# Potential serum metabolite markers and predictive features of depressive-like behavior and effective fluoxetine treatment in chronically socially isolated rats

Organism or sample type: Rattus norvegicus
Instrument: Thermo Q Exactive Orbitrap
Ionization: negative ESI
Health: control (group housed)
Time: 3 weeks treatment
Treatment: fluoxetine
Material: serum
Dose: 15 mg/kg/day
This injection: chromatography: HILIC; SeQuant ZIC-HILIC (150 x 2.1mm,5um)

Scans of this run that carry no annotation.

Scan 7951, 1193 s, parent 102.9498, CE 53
59.0137 (100) 57.0343 (50) 73.0298 (27)

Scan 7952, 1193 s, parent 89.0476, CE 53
71.0139 (100) 87.0093 (93)

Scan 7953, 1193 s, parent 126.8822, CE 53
82.9466 (100) 89.2960 (26) 75.2048 (25) 84.5294 (22) 89.1783 (20) 74.9240 (19) 107.7512 (19) 54.0828 (17)

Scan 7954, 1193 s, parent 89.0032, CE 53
71.0139 (100) 87.0094 (80) 72.9932 (19)

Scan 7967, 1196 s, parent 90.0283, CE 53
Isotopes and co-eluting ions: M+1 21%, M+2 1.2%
90.0285 (100) 57.9690 (5) 50.5500 (4) 57.0886 (4)

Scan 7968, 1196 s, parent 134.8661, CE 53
134.8666 (100) 89.0247 (13) 77.3629 (12) 116.2584 (12) 88.1331 (12) 118.9917 (12) 75.2548 (11)

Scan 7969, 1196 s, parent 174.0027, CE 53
61.9883 (100) 109.0109 (7) 86.5849 (7) 75.3094 (6) 105.6407 (6) 70.7873 (5) 77.7244 (5) 59.4200 (4)

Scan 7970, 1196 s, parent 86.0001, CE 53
86.0002 (100) 66.5817 (31) 67.2354 (28) 62.1335 (28) 66.6996 (28) 51.0150 (28) 51.7460 (27) 56.1572 (27)

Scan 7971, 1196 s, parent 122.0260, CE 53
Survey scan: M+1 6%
94.0306 (100) 122.0262 (88) 61.9883 (80) 67.9611 (41)

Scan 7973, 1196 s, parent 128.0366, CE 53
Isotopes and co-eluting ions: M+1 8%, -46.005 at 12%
128.0372 (100) 64.3608 (42) 63.5459 (41) 61.5020 (41) 56.7425 (40) 55.0782 (39) 63.8532 (35) 61.3098 (34)

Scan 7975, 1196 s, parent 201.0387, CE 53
89.0252 (100) 187.3229 (37) 85.7588 (32) 184.4236 (29) 195.7327 (29) 105.1715 (28) 123.3694 (27) 69.7433 (25)

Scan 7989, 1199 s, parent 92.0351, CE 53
92.0353 (100) 77.9576 (8) 88.7746 (7) 63.7072 (6)

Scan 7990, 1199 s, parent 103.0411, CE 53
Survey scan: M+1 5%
59.0136 (100) 103.0413 (75) 57.0344 (75) 73.0297 (58) 50.9985 (23)

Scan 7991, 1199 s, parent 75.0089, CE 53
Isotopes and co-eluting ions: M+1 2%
75.0090 (100) 71.2130 (9) 58.5933 (9) 60.3213 (8) 69.3128 (8)

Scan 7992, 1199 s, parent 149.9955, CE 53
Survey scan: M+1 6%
114.6827 (100) 113.0262 (98) 69.4306 (87) 52.3024 (79)

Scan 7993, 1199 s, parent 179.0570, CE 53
150.9554 (100) 158.0461 (56) 63.2954 (54) 65.5294 (49) 67.1149 (45) 73.7292 (43)

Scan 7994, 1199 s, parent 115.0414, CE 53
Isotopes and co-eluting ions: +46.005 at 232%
97.9325 (100) 86.9122 (93) 69.0343 (88) 64.0510 (86) 75.0654 (86) 71.9964 (83) 84.9494 (82) 95.0148 (77) 61.0095 (77) 78.9623 (76)

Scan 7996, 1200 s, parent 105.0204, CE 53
91.9737 (100) 59.0137 (96) 91.8635 (77) 69.0937 (67)

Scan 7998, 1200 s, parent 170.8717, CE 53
119.0650 (100) 66.0610 (97) 144.8532 (97)

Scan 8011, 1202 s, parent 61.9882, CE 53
61.9883 (100)

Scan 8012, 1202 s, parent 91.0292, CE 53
91.0293 (100) 59.3468 (22) 56.2438 (19)

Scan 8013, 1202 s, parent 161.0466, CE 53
91.9754 (100) 73.0299 (75) 70.0582 (74) 58.9967 (62)

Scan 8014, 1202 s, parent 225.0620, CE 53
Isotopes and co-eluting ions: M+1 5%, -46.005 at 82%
159.9018 (100) 51.9999 (92) 210.7698 (92) 93.0211 (89)

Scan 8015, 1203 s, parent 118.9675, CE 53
91.9727 (100) 52.3299 (92) 73.5595 (92) 95.1708 (91) 92.7275 (87)

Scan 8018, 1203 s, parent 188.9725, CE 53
155.8386 (100) 160.9780 (93) 162.0882 (81) 59.0138 (68)

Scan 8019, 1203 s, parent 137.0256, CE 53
93.0357 (100) 121.0101 (19) 55.4961 (15)

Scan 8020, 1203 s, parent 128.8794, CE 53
84.9437 (100) 95.9867 (70) 94.3240 (64)

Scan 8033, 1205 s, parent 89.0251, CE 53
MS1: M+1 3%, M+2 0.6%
89.0250 (100) 71.0139 (3) 87.0093 (2)

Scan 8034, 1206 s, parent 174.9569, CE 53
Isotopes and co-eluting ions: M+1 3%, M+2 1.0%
118.9676 (100) 146.9624 (72) 90.9721 (47) 174.9570 (7)

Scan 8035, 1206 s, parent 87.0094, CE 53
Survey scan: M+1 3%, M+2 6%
87.0094 (100) 59.6897 (29) 78.9641 (24) 80.2053 (24) 60.9304 (21)

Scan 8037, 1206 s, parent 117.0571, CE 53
99.9265 (100) 59.9745 (48) 69.9189 (41)

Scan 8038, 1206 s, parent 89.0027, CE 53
71.0139 (100) 87.0095 (77) 72.9932 (23)

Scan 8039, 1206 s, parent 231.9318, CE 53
91.9737 (100) 181.4996 (81) 133.7471 (77) 97.6121 (73) 113.0852 (70) 60.6932 (69) 50.6175 (65) 103.5280 (63) 64.5702 (61)

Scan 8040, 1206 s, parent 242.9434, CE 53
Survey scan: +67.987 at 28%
215.9845 (100) 65.1068 (91) 96.9478 (83) 75.2063 (76) 73.7435 (73) 83.8373 (72) 76.5498 (70) 54.6185 (68) 56.3043 (64)

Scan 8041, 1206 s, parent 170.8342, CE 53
133.8635 (100) 84.4872 (88) 66.7611 (87) 152.8483 (86) 53.9518 (82) 62.7317 (81) 106.6929 (76)

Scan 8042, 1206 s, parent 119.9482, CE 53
61.9883 (100) 88.7519 (17)

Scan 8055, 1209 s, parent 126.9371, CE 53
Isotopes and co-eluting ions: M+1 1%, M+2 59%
82.9464 (100) 62.7938 (40) 106.4027 (36) 61.7782 (33) 92.3391 (31) 70.5540 (28)

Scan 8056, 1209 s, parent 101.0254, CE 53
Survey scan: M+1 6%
88.1179 (100) 61.8033 (99) 92.6571 (96) 81.1631 (93) 73.0300 (92) 83.5207 (86) 62.6387 (80)

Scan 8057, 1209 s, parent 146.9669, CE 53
61.9883 (100) 118.9677 (34) 90.9719 (34) 91.9760 (10) 102.9501 (9) 89.0248 (9) 132.0238 (6) 70.9832 (5)

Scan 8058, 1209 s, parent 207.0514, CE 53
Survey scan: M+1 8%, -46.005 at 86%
170.3238 (100) 50.8349 (88) 70.4940 (83) 54.3468 (79) 55.0502 (79)

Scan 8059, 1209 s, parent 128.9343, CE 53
116.7312 (100) 95.9726 (98) 81.0142 (96) 92.2577 (96) 59.6038 (80) 54.9400 (73)

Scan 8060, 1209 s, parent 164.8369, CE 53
111.1828 (100) 86.4208 (99) 108.3122 (92) 66.5522 (90)

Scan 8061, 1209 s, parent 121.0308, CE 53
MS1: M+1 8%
121.0313 (100) 64.6154 (21) 56.5553 (19) 72.2659 (17) 74.0097 (17) 61.5936 (16) 55.9439 (16) 65.2620 (16)

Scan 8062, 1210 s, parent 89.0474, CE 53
71.0139 (100) 87.0093 (48)

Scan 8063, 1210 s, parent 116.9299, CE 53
99.9269 (100) 97.5577 (43) 71.0504 (42) 75.9915 (38) 67.5866 (36) 66.1094 (35) 79.1582 (34) 74.2944 (34) 72.3889 (33)

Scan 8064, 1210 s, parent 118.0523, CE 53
70.1471 (100) 62.3892 (93) 78.2392 (90) 77.3236 (87) 112.6339 (82) 58.3325 (82)

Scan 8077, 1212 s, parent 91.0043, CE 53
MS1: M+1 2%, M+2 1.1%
68.9426 (100) 88.4686 (90) 53.1514 (87) 61.9426 (85)

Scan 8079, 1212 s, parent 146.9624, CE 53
61.9882 (100) 90.9721 (23) 118.9673 (21) 102.9498 (10)

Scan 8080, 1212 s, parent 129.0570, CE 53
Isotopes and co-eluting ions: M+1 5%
90.2914 (100) 52.8697 (99) 64.9314 (92) 79.3938 (89) 84.5800 (87) 68.6148 (82) 53.5724 (80)

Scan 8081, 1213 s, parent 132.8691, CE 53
132.8691 (100) 91.9730 (17) 127.9513 (14) 70.9508 (12) 68.9622 (12)

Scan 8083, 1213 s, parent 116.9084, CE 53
71.0504 (100) 90.1126 (51) 73.9065 (41)

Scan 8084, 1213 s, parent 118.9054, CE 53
101.8728 (100) 74.4922 (94) 86.8649 (90) 50.2744 (82) 60.4784 (82) 52.5021 (74)

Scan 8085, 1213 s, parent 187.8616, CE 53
148.3714 (100) 97.3445 (96) 58.8872 (86) 102.9498 (86) 121.7760 (82) 56.0690 (77)

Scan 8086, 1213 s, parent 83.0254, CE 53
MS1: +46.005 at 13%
83.0258 (100) 66.8441 (94) 53.0990 (92) 80.4023 (88) 61.6712 (82)

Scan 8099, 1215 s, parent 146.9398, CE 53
61.9882 (100) 90.9721 (21) 118.9678 (15) 102.9496 (7) 89.0249 (6) 96.1277 (5)

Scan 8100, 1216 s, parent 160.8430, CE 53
160.8431 (100) 73.0299 (38) 91.9740 (25) 65.9667 (21)

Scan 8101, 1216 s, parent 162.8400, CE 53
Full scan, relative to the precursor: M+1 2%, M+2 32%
162.8402 (100) 127.6621 (37) 77.4191 (33) 101.0365 (33) 118.6565 (31) 53.8643 (31) 74.2816 (30) 89.0380 (26)

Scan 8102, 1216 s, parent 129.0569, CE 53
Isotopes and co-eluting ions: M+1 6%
85.0664 (100) 52.5479 (52)

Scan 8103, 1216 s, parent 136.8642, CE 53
93.0354 (100) 136.8642 (66) 110.0343 (24) 116.0586 (22)

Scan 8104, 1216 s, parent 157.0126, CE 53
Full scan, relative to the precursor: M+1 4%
89.0251 (100) 145.7506 (30) 77.0514 (28) 137.6760 (27) 56.8061 (25) 72.1848 (25)

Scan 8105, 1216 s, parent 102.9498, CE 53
59.0137 (100) 57.0344 (75) 73.0297 (67) 93.9662 (39) 51.0588 (31)

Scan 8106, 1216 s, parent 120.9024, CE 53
63.1317 (100) 93.1620 (93) 68.1787 (88) 68.6687 (81) 69.0775 (78)

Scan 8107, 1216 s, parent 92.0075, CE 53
75.9688 (100) 50.4014 (89)

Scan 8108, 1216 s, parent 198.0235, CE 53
63.9624 (100) 191.5773 (99) 156.8556 (98) 55.3829 (78) 116.5456 (77) 68.4521 (76) 60.6013 (66) 73.2970 (64)

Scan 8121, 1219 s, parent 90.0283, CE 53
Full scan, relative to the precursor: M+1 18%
90.0283 (100) 70.6468 (5) 78.4925 (4) 69.1395 (4) 54.7505 (4) 59.6977 (4) 53.2921 (4)

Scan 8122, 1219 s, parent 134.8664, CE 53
134.8667 (100) 111.9511 (15) 107.7149 (14) 99.9347 (14)

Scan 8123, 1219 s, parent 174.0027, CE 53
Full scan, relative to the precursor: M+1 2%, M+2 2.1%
61.9882 (100) 97.8563 (8) 155.0920 (6) 71.0469 (5) 68.9518 (5) 85.0845 (5)

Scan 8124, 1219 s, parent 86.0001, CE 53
86.0002 (100) 62.2059 (45) 68.5233 (41)

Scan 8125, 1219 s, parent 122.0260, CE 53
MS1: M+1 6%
61.9882 (100) 94.0308 (97) 122.0259 (66) 95.7102 (47) 80.5688 (43) 61.5628 (43) 76.7383 (41) 79.5613 (41) 66.1120 (41) 54.1682 (39)

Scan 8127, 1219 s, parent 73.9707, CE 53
64.1933 (100)

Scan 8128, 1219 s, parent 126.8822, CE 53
82.9462 (100) 126.8819 (25) 120.4818 (19) 117.6417 (19) 90.1485 (19) 78.2261 (18)

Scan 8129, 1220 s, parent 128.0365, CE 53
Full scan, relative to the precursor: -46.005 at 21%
128.0368 (100) 95.5044 (49) 70.6002 (47) 66.4050 (46) 60.6756 (43)

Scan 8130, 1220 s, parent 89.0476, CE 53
71.0140 (100) 87.0094 (71)

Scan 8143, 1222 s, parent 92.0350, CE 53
92.0353 (100) 74.5239 (7) 50.5839 (6) 61.3754 (6)

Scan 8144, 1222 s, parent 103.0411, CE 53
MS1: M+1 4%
59.0137 (100) 103.0412 (72) 57.0343 (48) 73.0295 (44)

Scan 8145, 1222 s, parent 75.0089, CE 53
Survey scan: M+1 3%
75.0090 (100) 64.7698 (11) 58.3212 (9) 54.9840 (8)

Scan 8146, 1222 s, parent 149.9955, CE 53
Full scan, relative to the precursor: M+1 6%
132.6558 (100) 147.4132 (97) 119.6839 (96) 93.8693 (94) 86.8704 (91) 56.4496 (89) 96.1084 (85) 65.1128 (81) 57.5500 (75)

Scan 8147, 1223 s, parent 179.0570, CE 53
122.9608 (100) 150.9550 (94) 107.8199 (89) 95.4345 (82) 155.6320 (71) 74.5519 (59) 71.1104 (58) 58.5581 (58) 56.2975 (55)

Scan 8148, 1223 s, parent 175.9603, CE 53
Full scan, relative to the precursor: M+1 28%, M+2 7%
133.6214 (100) 94.4649 (92) 103.6117 (90) 56.1610 (81) 60.0567 (71) 53.2338 (70)

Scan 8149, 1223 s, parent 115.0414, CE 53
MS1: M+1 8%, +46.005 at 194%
99.8172 (100) 92.3072 (90) 57.2263 (88) 71.0409 (87) 86.0060 (84) 52.0006 (82)

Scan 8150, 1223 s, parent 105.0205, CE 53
68.3884 (100) 81.0118 (98) 54.6372 (96) 57.4838 (88) 67.5139 (88) 54.3244 (88) 64.3238 (84) 51.4835 (81) 55.7780 (79)

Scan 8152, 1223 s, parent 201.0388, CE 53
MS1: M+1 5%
89.0252 (100) 81.4550 (42) 154.3003 (41) 170.3817 (40) 180.2307 (40) 129.4657 (35) 105.3613 (35) 91.4271 (34) 77.9707 (32) 182.2497 (31)

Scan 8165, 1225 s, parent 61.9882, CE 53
61.9883 (100)

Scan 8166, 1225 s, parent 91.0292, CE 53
91.0296 (100) 65.4748 (25) 69.7194 (25) 52.4309 (25) 84.8052 (25) 57.2876 (24) 50.6236 (23)

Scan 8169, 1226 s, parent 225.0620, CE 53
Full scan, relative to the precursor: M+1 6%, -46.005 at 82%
68.5487 (100) 88.2184 (94) 51.3846 (86) 65.6558 (86) 68.1338 (80) 62.1986 (78) 88.5196 (73)

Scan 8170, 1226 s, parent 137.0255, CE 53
93.0354 (100) 121.1849 (18) 121.3362 (16) 66.1957 (16) 67.4457 (15) 78.6767 (14) 57.3352 (14) 57.4937 (14) 53.7731 (13)

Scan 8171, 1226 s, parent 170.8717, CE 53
162.8598 (100) 60.0815 (88) 64.0002 (83) 53.9806 (69)

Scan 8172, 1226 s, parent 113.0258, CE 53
68.9956 (100) 66.7218 (19) 110.2334 (19) 53.1297 (16) 51.6570 (15)

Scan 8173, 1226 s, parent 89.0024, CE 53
71.0139 (100) 87.0093 (56) 72.9934 (17)

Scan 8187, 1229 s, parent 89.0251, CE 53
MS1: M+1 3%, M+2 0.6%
89.0250 (100) 71.0138 (3) 87.0092 (2)

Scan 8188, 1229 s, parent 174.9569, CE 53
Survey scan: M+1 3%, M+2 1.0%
146.9625 (100) 118.9676 (95) 90.9721 (36) 174.9563 (5)

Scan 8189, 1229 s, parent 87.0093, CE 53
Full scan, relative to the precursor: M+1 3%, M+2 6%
87.0094 (100) 71.3237 (23)

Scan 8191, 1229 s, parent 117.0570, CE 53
99.9269 (100) 103.0736 (45) 77.9990 (43) 68.0111 (41)

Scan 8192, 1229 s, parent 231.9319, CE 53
199.5104 (100) 136.7031 (95) 74.4232 (94) 103.8500 (90) 125.4874 (88) 55.9988 (86)

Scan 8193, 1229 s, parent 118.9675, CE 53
91.9734 (100) 73.6853 (73) 92.8410 (72) 104.9319 (71) 65.5485 (71) 61.4399 (66) 53.4022 (62)

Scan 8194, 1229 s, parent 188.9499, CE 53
90.9066 (100) 101.9260 (85) 104.8308 (81) 85.3381 (79) 78.4806 (77) 56.0614 (71) 92.6921 (70) 60.5766 (69)

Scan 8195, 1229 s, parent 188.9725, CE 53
64.1845 (100) 178.9062 (95) 103.6148 (91) 130.3509 (89) 84.6234 (83) 99.0351 (82) 105.3806 (82) 67.9608 (80) 66.3998 (76) 59.5484 (67)

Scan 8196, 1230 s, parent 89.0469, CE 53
71.0140 (100) 87.0093 (70)

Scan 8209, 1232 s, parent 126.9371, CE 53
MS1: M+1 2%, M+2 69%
82.9466 (100) 102.4650 (56) 65.7621 (53) 60.8494 (50) 79.0069 (49) 72.8785 (48) 90.2363 (48) 55.3079 (45) 52.3308 (40)

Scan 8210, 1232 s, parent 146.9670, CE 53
61.9882 (100) 118.9675 (14) 87.9258 (7) 89.0252 (6) 90.9722 (6) 76.8954 (5) 53.9667 (4) 51.0054 (4)
